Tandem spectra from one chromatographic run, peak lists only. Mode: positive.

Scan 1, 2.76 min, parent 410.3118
mass <- c(57.0710, 59.0503, 71.0866, 83.0865, 85.1021, 89.0605, 103.0398, 103.0762, 133.0865, 207.1239, 235.1183, 253.1292, 393.2863, 410.3122)
h <- c(28, 18, 36, 15, 45, 24, 100, 65, 27, 25, 21, 42, 83, 30)

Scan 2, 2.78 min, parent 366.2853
mass <- c(57.0710, 59.0502, 71.0867, 83.0866, 85.1021, 87.0451, 103.0398, 103.0760, 147.1018, 163.0971, 165.1131, 191.0922, 209.1027, 349.2594)
h <- c(27, 17, 44, 25, 45, 26, 75, 19, 30, 94, 16, 37, 95, 100)

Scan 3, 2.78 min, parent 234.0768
mass <- c(88.0227, 112.0740, 144.9937, 212.8618, 234.0780)
h <- c(4, 34, 100, 3, 59)

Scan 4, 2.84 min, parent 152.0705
mass <- c(59.0741, 96.0815, 124.0762, 134.0606, 135.0642, 152.0711)
h <- c(2, 2, 6, 100, 6, 32)

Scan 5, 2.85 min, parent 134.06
mass <- c(68.1016, 79.0553, 89.0606, 91.0550, 98.0167, 105.0705, 106.0659, 106.0874, 109.0654, 116.0504, 116.0712, 134.0606)
h <- c(1, 12, 2, 14, 1, 2, 34, 1, 1, 6, 1, 100)

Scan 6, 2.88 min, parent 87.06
mass <- c(58.0662, 59.0615, 70.0297, 70.0662, 87.0562)
h <- c(1, 2, 1, 28, 100)

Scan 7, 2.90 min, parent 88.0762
mass <- c(70.0662, 72.0454, 72.0817, 88.0766)
h <- c(29, 4, 1, 100)

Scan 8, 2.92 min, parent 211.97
mass <- c(90.0924, 123.0120, 152.0712, 183.9768, 211.9713)
h <- c(15, 6, 73, 15, 100)

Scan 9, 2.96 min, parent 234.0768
mass <- c(58.9210, 61.0775, 112.0739, 144.9936, 209.0307, 212.8462, 234.0779)
h <- c(3, 2, 24, 100, 3, 4, 68)

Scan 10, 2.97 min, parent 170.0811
mass <- c(72.0455, 83.0865, 89.0718, 134.0606, 152.0712, 153.0751, 170.0818)
h <- c(6, 1, 12, 11, 100, 7, 33)

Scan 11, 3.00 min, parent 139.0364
mass <- c(55.0552, 56.9659, 58.0662, 69.0709, 81.0458, 83.0863, 93.0707, 98.9763, 116.9865, 134.8224, 134.9970, 139.0374)
h <- c(5, 7, 18, 7, 7, 14, 4, 100, 96, 4, 85, 5)

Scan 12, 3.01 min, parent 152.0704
mass <- c(58.0662, 59.0741, 89.0605, 106.0656, 107.0861, 109.0656, 124.0758, 134.0606, 135.0639, 152.0713)
h <- c(6, 6, 3, 2, 1, 2, 2, 100, 4, 32)

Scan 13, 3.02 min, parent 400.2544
mass <- c(59.0503, 71.0866, 77.0607, 87.0450, 89.0608, 101.0608, 103.0398, 103.0762, 129.0556, 133.0861, 147.0661, 191.0918, 383.2292, 384.3260)
h <- c(3, 3, 3, 5, 12, 3, 100, 3, 3, 3, 3, 10, 4, 3)

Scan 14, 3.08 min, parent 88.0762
mass <- c(56.0506, 70.0662, 72.0455, 72.0818, 88.0766)
h <- c(1, 30, 4, 1, 100)

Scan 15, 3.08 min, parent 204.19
mass <- c(50.9203, 57.0710, 62.0611, 63.0644, 102.0922, 103.0954, 124.1211, 139.0371, 147.1216, 149.0238, 163.9692, 204.1868)
h <- c(3, 6, 33, 8, 58, 47, 3, 10, 3, 27, 3, 100)

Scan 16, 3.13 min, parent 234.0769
mass <- c(69.0302, 74.9867, 88.0224, 112.0739, 144.9936, 234.0780)
h <- c(2, 2, 3, 33, 100, 68)

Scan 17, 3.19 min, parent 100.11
mass <- c(55.0554, 56.9659, 58.0298, 58.0663, 59.0615, 60.0455, 69.0346, 71.0504, 72.0820, 74.0912, 83.0865, 93.0815, 100.1129)
h <- c(16, 2, 4, 2, 100, 5, 2, 1, 2, 1, 39, 1, 13)

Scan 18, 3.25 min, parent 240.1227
mass <- c(60.0455, 73.0668, 83.0280, 89.0606, 90.0558, 94.0999, 121.0659, 158.1530, 172.7906, 175.9865, 199.0950, 213.9747, 240.1242)
h <- c(100, 2, 2, 11, 4, 2, 4, 2, 2, 4, 5, 2, 12)

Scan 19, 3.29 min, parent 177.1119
mass <- c(57.0710, 59.0502, 75.0451, 88.0224, 98.9850, 103.0397, 121.0501, 121.9147, 125.9637, 149.0241)
h <- c(6, 5, 7, 40, 15, 100, 7, 4, 3, 62)

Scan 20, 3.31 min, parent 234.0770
mass <- c(57.0711, 96.0943, 112.0739, 117.9882, 144.9936, 157.1695, 234.0779)
h <- c(2, 3, 34, 3, 100, 3, 83)

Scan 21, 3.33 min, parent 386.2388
mass <- c(52.9619, 59.0501, 87.0450, 89.0606, 103.0397, 131.0705, 133.0865, 147.0656, 177.1126, 207.1234, 235.1190, 293.1617, 369.2138, 386.2405)
h <- c(3, 5, 8, 18, 100, 3, 13, 8, 6, 7, 33, 4, 35, 4)

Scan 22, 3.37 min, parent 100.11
mass <- c(55.0554, 56.0506, 56.9660, 58.0298, 58.0663, 59.0615, 60.0455, 69.0345, 72.0817, 81.0458, 82.0491, 83.0865, 100.1128)
h <- c(16, 1, 2, 1, 1, 100, 4, 1, 4, 16, 1, 30, 11)

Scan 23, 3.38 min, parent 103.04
mass <- c(58.0662, 59.0617, 59.0696, 64.9578, 74.0611, 74.0975, 84.0817, 87.9442, 103.0396)
h <- c(70, 13, 9, 9, 23, 40, 91, 9, 100)

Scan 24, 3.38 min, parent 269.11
mass <- c(60.0455, 68.0808, 104.9930, 186.9960, 214.9572, 269.1119)
h <- c(36, 2, 36, 5, 3, 100)

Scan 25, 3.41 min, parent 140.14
mass <- c(56.9659, 58.0663, 71.9529, 74.0975, 95.0862, 98.0724, 98.9762, 111.0574, 112.0876, 113.0350, 116.9866, 134.9971, 140.1438)
h <- c(3, 100, 1, 6, 1, 1, 42, 1, 3, 2, 47, 39, 25)

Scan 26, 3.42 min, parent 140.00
mass <- c(56.9658, 58.0662, 71.9529, 74.0975, 75.9532, 80.9742, 85.0772, 95.0614, 98.9762, 113.0351, 116.9866, 133.0066, 134.9971)
h <- c(5, 100, 2, 6, 1, 1, 2, 2, 36, 2, 38, 1, 34)

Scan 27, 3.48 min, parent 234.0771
mass <- c(69.9764, 86.1195, 88.0224, 108.1286, 112.0740, 144.9935, 213.0451, 234.0778)
h <- c(2, 3, 3, 3, 30, 100, 3, 75)

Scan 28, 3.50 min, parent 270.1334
mass <- c(60.0455, 62.0106, 90.0558, 104.9930, 111.9112, 191.0713, 270.1364)
h <- c(100, 1, 7, 6, 1, 4, 16)

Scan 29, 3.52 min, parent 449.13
mass <- c(63.0830, 77.0333, 94.9292, 146.8804, 162.1251, 205.8892, 342.8055, 449.1281)
h <- c(2, 2, 2, 2, 2, 3, 3, 100)

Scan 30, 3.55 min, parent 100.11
mass <- c(55.0554, 56.0587, 56.9659, 58.0299, 59.0615, 60.0455, 69.0345, 72.0818, 74.0913, 83.0865, 84.0896, 100.1128)
h <- c(18, 1, 2, 4, 100, 4, 1, 3, 1, 36, 1, 10)

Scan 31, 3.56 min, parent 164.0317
mass <- c(61.0117, 69.9756, 75.0272, 105.0343, 119.0196, 119.9787, 137.0299, 142.0352, 160.0459, 164.0323)
h <- c(21, 5, 19, 29, 11, 6, 6, 61, 7, 100)

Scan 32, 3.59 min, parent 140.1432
mass <- c(56.9659, 58.0663, 59.0696, 85.0768, 98.9762, 112.0880, 116.9866, 134.9970, 140.1439)
h <- c(2, 100, 2, 2, 16, 4, 20, 16, 24)

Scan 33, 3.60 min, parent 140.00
mass <- c(56.9659, 58.0662, 74.0975, 98.9761, 112.0874, 116.9865, 134.9969)
h <- c(2, 100, 2, 15, 3, 18, 13)

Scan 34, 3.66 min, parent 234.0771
mass <- c(61.9799, 112.0741, 144.9935, 234.0777)
h <- c(3, 31, 100, 67)

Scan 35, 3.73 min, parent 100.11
mass <- c(55.0554, 56.0506, 58.0299, 58.0662, 59.0615, 60.0455, 69.0344, 72.0818, 82.0660, 83.0865, 84.0898, 100.1129)
h <- c(17, 1, 1, 1, 100, 5, 1, 4, 4, 36, 3, 12)

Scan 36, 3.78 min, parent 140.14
mass <- c(56.9659, 58.0663, 71.0614, 71.9528, 74.0975, 85.0769, 89.8621, 93.0373, 95.0867, 98.0722, 98.9762, 112.0877, 116.9866, 134.9971)
h <- c(3, 100, 2, 2, 2, 17, 1, 1, 1, 10, 36, 27, 38, 24)

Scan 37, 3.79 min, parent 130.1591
mass <- c(53.0033, 56.0508, 57.0710, 58.0744, 67.9542, 71.0866, 72.0588, 72.0901, 74.0974, 79.0362, 84.0452, 88.0767, 114.9624, 130.1598)
h <- c(3, 1, 100, 2, 1, 86, 1, 2, 3, 1, 2, 3, 2, 36)

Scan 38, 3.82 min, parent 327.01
mass <- c(70.0181, 98.9850, 174.9928, 251.0001, 256.1928, 304.3061)
h <- c(2, 100, 41, 11, 3, 3)

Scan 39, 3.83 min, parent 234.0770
mass <- c(55.9890, 88.0224, 98.9422, 112.0739, 144.9936, 163.0042, 234.0778)
h <- c(2, 3, 3, 32, 100, 4, 61)

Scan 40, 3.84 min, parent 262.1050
mass <- c(66.9897, 70.0004, 75.1012, 104.9931, 116.0538, 149.0240, 162.0860, 184.1703, 212.8580, 217.0822, 262.1060)
h <- c(5, 5, 7, 29, 10, 11, 6, 34, 7, 7, 100)

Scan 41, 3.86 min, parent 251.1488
mass <- c(59.0503, 87.0448, 98.9851, 117.0555, 117.0918, 147.0155, 150.0556, 174.9931)
h <- c(53, 3, 100, 48, 3, 4, 6, 7)

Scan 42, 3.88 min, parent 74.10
mass <- c(56.0506, 57.0345, 58.0301, 58.0662, 74.0975)
h <- c(10, 4, 1, 1, 100)

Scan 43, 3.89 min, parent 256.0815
mass <- c(60.0455, 92.9692, 119.0577, 174.1494, 190.0511, 196.0607, 238.0721, 256.0825)
h <- c(4, 3, 3, 7, 4, 25, 4, 100)

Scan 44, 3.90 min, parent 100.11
mass <- c(55.0554, 56.0505, 56.9659, 58.0298, 59.0615, 60.0455, 69.0344, 72.0819, 81.0457, 82.0663, 83.0865, 100.1129)
h <- c(17, 1, 2, 3, 100, 4, 1, 4, 2, 7, 41, 12)

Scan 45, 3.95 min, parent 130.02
mass <- c(53.0033, 57.0710, 69.9934, 71.0866, 87.0198, 88.0764)
h <- c(5, 100, 8, 98, 46, 2)

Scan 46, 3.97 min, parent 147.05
mass <- c(61.0407, 82.8840, 87.0199, 87.0448, 103.0397, 104.0461, 105.0045, 123.9649, 130.0253)
h <- c(32, 5, 100, 5, 4, 36, 6, 23, 94)

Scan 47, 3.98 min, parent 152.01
mass <- c(58.0663, 59.0740, 80.0503, 89.0606, 95.0503, 104.0504, 105.0583, 107.0499, 108.0452, 120.0451, 121.0491, 133.0528, 134.0607, 135.0640)
h <- c(10, 11, 3, 3, 2, 8, 7, 2, 3, 16, 2, 15, 100, 3)

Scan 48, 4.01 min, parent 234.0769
mass <- c(59.0615, 88.0223, 107.0683, 112.0740, 128.0419, 144.9935, 198.0840, 234.0778)
h <- c(2, 2, 1, 28, 1, 100, 1, 67)

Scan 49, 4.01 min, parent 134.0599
mass <- c(79.0551, 83.0712, 86.0971, 88.0220, 88.0766, 91.0552, 104.0501, 106.0659, 107.0499, 107.0869, 116.0501, 134.0606)
h <- c(8, 2, 2, 2, 2, 14, 3, 30, 2, 2, 9, 100)

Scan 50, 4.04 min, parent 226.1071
mass <- c(56.0506, 60.0455, 61.0489, 72.0454, 80.9488, 90.0559, 107.0500, 114.9623, 147.0442, 162.0631, 226.1071)
h <- c(1, 100, 1, 1, 2, 9, 5, 4, 2, 1, 14)

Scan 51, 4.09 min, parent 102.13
mass <- c(58.0662, 59.0615, 59.9340, 60.0454, 60.0648, 60.0818, 65.0955, 72.0817, 74.0611, 74.0975, 84.0817, 102.1286)
h <- c(6, 28, 1, 1, 1, 4, 1, 3, 3, 14, 1, 100)

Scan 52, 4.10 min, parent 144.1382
mass <- c(55.0554, 62.0612, 76.9865, 83.0866, 103.9563, 121.9668, 125.0720, 144.1392)
h <- c(16, 100, 2, 19, 2, 20, 4, 17)

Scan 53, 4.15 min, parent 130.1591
mass <- c(53.0034, 57.0710, 58.0744, 71.0866, 72.0900, 74.0977, 87.0199, 88.0771, 130.1597)
h <- c(4, 100, 3, 93, 3, 1, 6, 1, 16)

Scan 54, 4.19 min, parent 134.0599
mass <- c(53.0398, 78.0474, 79.0552, 91.0551, 104.0502, 105.0341, 106.0659, 107.0501, 107.0692, 109.0654, 116.0502, 124.0524, 132.0450, 134.0606)
h <- c(2, 1, 9, 17, 4, 1, 33, 1, 1, 2, 12, 1, 1, 100)

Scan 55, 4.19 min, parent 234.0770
mass <- c(71.0025, 74.8845, 74.9307, 99.0541, 112.0741, 144.9935, 209.8992, 234.0780)
h <- c(2, 2, 2, 3, 37, 100, 3, 76)

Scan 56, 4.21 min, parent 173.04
mass <- c(72.0453, 89.0717, 90.0752, 111.0448, 114.9309, 154.0867, 166.8179)
h <- c(85, 90, 100, 76, 64, 71, 67)

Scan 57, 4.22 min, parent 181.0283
mass <- c(92.0506, 98.9762, 116.9866, 119.0615, 134.9969, 136.0400, 148.9466, 154.0511, 158.0132, 163.0509, 164.0342, 164.0550)
h <- c(3, 31, 36, 3, 27, 3, 2, 3, 3, 100, 4, 3)

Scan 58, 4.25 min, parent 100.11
mass <- c(55.0554, 56.0507, 56.9658, 58.0299, 58.0663, 59.0615, 60.0455, 69.0346, 72.0817, 82.0661, 83.0865, 100.1128)
h <- c(14, 3, 1, 4, 1, 100, 2, 1, 4, 2, 37, 11)

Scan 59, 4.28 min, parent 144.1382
mass <- c(55.0554, 62.0612, 62.9301, 83.0865, 121.9670, 144.1386)
h <- c(17, 100, 1, 15, 10, 11)

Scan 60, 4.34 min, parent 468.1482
mass <- c(85.8934, 101.9767, 130.0811, 144.0440, 174.0538, 275.0745, 317.0853, 390.7768, 468.1503)
h <- c(2, 2, 3, 2, 9, 8, 46, 2, 100)

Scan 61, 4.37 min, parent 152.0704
mass <- c(80.0506, 91.0553, 104.0502, 105.0582, 106.0667, 108.0450, 120.0451, 121.0482, 133.0529, 134.0607, 135.0640, 152.0712)
h <- c(2, 1, 4, 4, 2, 2, 8, 1, 11, 100, 6, 9)

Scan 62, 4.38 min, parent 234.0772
mass <- c(77.9083, 88.0223, 104.0884, 112.0741, 144.9937, 195.8096, 234.0782)
h <- c(2, 2, 2, 33, 100, 2, 70)

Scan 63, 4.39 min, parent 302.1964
mass <- c(62.0611, 81.0708, 102.0921, 103.0955, 123.1174, 124.1208, 128.1076, 145.0500, 162.0767, 184.1702, 202.1079, 302.1970)
h <- c(3, 1, 46, 1, 11, 1, 1, 1, 3, 1, 8, 100)

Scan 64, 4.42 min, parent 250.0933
mass <- c(59.0503, 73.0376, 76.8712, 98.9851, 156.0967, 160.9679, 161.0974, 174.9919, 187.0967, 197.0167, 232.0836, 233.0869, 241.9876, 250.0941)
h <- c(3, 3, 3, 56, 3, 5, 4, 3, 3, 3, 100, 11, 4, 81)

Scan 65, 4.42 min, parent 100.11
mass <- c(55.0554, 56.0505, 56.9659, 58.0298, 58.0662, 59.0615, 60.0454, 72.0819, 73.0770, 83.0865, 84.0898, 100.1130)
h <- c(16, 1, 1, 2, 1, 100, 5, 1, 2, 34, 1, 15)

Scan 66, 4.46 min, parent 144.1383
mass <- c(55.0554, 62.0612, 63.0644, 83.0865, 84.0897, 121.9669, 144.1388)
h <- c(15, 100, 1, 18, 1, 3, 10)

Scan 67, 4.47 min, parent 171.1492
mass <- c(55.0554, 72.0454, 83.0866, 84.0461, 89.0719, 90.0754, 114.0921, 114.9622, 125.1081, 154.0871, 158.1240, 171.1499)
h <- c(2, 31, 7, 1, 64, 1, 1, 1, 2, 1, 1, 100)

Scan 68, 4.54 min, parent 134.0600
mass <- c(53.0397, 67.9415, 79.0551, 88.0223, 89.0604, 91.0551, 104.0500, 105.0579, 106.0659, 107.0397, 116.0501, 132.0452, 134.0606)
h <- c(2, 1, 10, 2, 2, 19, 3, 2, 32, 1, 8, 2, 100)

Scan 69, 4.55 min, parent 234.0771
mass <- c(82.9693, 88.0228, 88.1151, 103.0403, 112.0740, 144.9936, 145.9969, 234.0780)
h <- c(2, 2, 2, 2, 28, 100, 3, 71)

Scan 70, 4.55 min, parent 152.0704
mass <- c(59.0741, 80.0504, 104.0503, 105.0582, 108.0453, 110.0368, 120.0452, 121.0485, 133.0529, 133.1053, 134.0607, 135.0639, 152.0709)
h <- c(1, 2, 7, 7, 2, 1, 16, 2, 18, 2, 100, 4, 9)

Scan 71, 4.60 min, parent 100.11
mass <- c(55.0554, 56.0506, 56.9659, 58.0298, 58.0663, 59.0615, 60.0455, 69.0345, 72.0817, 73.0772, 82.0661, 83.0865, 84.0898, 100.1127)
h <- c(21, 5, 1, 2, 1, 100, 5, 1, 2, 5, 2, 41, 1, 15)

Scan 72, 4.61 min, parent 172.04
mass <- c(55.0557, 61.9346, 63.8975, 72.0455, 83.0864, 89.0719, 90.0750, 142.0863)
h <- c(3, 2, 2, 47, 3, 100, 5, 3)

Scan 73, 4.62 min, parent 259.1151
mass <- c(58.0662, 123.1176, 153.1273, 154.0035, 225.0360, 225.2553, 259.1161)
h <- c(10, 2, 3, 2, 2, 2, 100)

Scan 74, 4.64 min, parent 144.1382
mass <- c(55.0554, 62.0612, 63.0646, 83.0865, 121.9667, 144.1390)
h <- c(14, 100, 1, 18, 3, 11)

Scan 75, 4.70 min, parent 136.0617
mass <- c(56.0143, 94.0661, 136.0624)
h <- c(1, 1, 100)

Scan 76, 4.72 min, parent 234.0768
mass <- c(51.0379, 56.9840, 69.9432, 103.0397, 112.0739, 114.8371, 118.0271, 144.9936, 234.0778)
h <- c(2, 2, 2, 4, 25, 3, 3, 100, 74)

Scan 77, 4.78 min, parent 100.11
mass <- c(55.0554, 56.9659, 59.0615, 60.0454, 69.0345, 72.0819, 73.0769, 74.0974, 77.0139, 83.0865, 100.1130)
h <- c(16, 2, 100, 5, 1, 1, 2, 1, 1, 36, 12)

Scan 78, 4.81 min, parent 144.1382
mass <- c(55.0554, 62.0612, 63.0645, 70.0662, 71.0399, 83.0865, 121.9670, 144.1384)
h <- c(19, 100, 1, 5, 1, 21, 15, 10)

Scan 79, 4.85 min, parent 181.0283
mass <- c(58.9622, 69.0345, 98.9763, 116.9866, 133.0322, 134.9972, 163.0428)
h <- c(5, 82, 100, 78, 14, 70, 10)

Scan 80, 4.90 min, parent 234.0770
mass <- c(63.9646, 88.0227, 112.0741, 144.9935, 166.2032, 234.0775)
h <- c(3, 3, 22, 100, 3, 62)

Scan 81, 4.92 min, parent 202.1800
mass <- c(62.0612, 102.0921, 133.0501, 151.1106, 157.0497, 202.1810)
h <- c(8, 17, 2, 1, 5, 100)

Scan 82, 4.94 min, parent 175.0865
mass <- c(59.0502, 71.1041, 87.0445, 94.0661, 98.9849, 130.0658, 132.0449, 157.0765, 158.0607, 175.0872)
h <- c(3, 2, 3, 2, 33, 38, 52, 33, 100, 50)

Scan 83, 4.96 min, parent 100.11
mass <- c(55.0554, 56.0506, 56.9659, 58.0299, 58.0662, 59.0615, 60.0456, 69.0341, 70.0664, 72.0818, 82.0664, 83.0865, 84.0898, 100.1131)
h <- c(23, 1, 2, 1, 1, 100, 5, 1, 1, 4, 1, 47, 2, 14)

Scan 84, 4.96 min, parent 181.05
mass <- c(61.0294, 69.0345, 81.0346, 98.9761, 99.0449, 100.0518, 115.0221, 116.9866, 133.0326, 134.9970, 140.0027, 153.0074, 158.0133, 163.0427)
h <- c(4, 100, 5, 58, 7, 6, 6, 64, 27, 59, 5, 6, 6, 29)

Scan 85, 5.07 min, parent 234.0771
mass <- c(89.0602, 103.0397, 112.0741, 125.8632, 144.9936, 175.8491, 175.8851, 213.0074, 226.8487, 234.0777)
h <- c(3, 5, 28, 3, 100, 3, 3, 3, 2, 71)

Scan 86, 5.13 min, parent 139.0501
mass <- c(56.9661, 71.9529, 93.0458, 95.0614, 98.9762, 116.9866, 121.0403, 122.0439, 134.9970, 139.0507)
h <- c(1, 1, 4, 1, 25, 32, 100, 4, 24, 29)

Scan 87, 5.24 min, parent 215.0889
mass <- c(74.0975, 83.0610, 98.9850, 103.9032, 116.0540, 215.0897)
h <- c(14, 4, 5, 3, 4, 100)

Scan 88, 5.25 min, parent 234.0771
mass <- c(88.0223, 98.9301, 112.0740, 144.9937, 163.0040, 182.9077, 201.2112, 234.0775)
h <- c(3, 2, 28, 100, 3, 3, 2, 65)

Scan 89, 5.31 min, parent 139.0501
mass <- c(56.9660, 71.9532, 74.0974, 93.0455, 95.0614, 98.9149, 98.9762, 116.9866, 121.0403, 122.0437, 134.9970, 139.0506)
h <- c(2, 1, 4, 2, 4, 1, 32, 37, 100, 5, 26, 32)

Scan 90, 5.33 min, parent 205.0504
mass <- c(57.0709, 64.0349, 93.8972, 116.0533, 119.9797, 132.0658, 141.0526, 142.0353, 149.0238, 150.0275, 163.9695, 181.9790, 199.8161, 205.0506)
h <- c(11, 2, 2, 12, 2, 4, 39, 9, 100, 3, 4, 5, 2, 62)

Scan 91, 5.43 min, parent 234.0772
mass <- c(88.8816, 112.0741, 144.9935, 145.9963, 234.0779)
h <- c(2, 29, 100, 2, 70)

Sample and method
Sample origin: Sphingomonas_sp
Mass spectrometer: Q Exactive
Preparation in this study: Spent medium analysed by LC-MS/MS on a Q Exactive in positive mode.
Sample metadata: treatment: bacterial isolate incubation in plant exudates; method: Q Exactive, positive mode, LC-MS/MS; material: spent medium; strain: URHD0057
Project: Avena isolates exudates uptake
Tags: Avena, isolates, exudates, uptake
MassIVE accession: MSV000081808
